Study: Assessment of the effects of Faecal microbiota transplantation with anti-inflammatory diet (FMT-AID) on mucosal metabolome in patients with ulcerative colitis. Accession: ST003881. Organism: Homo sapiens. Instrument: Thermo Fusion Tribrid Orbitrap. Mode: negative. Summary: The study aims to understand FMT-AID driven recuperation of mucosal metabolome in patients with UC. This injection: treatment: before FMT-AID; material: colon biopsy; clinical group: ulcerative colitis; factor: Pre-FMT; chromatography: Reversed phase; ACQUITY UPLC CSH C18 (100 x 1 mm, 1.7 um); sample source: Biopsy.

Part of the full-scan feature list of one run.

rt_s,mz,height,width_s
406,385.874,1.2e4,105
406,567.388,1.1e4,7
406,242.176,1.1e4,146
406,236.927,8.9e3,98
406,330.021,8.3e3,23
406,379.050,7.9e3,18
408,683.447,4.2e4,11
408,685.808,1.5e4,7
408,411.225,1.2e4,9
408,215.922,9.9e3,89
408,344.040,9.1e3,44
409,326.209,3.7e4,12
409,101.941,1.1e4,44
409,259.934,9.0e3,28
409,376.086,7.7e3,27
411,241.119,8.3e4,11
411,531.279,6.4e4,11
411,91.013,4.5e4,11
411,90.995,2.2e4,11
411,442.231,1.9e4,9
411,250.072,1.7e4,21
411,381.215,1.5e4,12
411,218.049,1.4e4,32
411,514.894,1.4e4,28
411,502.118,9.3e3,39
411,286.970,8.5e3,20
411,301.023,7.7e3,30
411,116.942,7.6e3,27
411,420.251,7.4e3,11
411,228.124,7.3e3,16
411,391.900,7.0e3,18
413,434.131,1.2e5,48
413,543.279,7.8e4,9
413,327.118,3.4e4,9
413,463.184,2.7e4,9
413,630.311,1.9e4,7
413,416.150,1.8e4,9
413,176.960,1.5e4,391
413,170.046,1.5e4,400
413,484.278,1.5e4,11
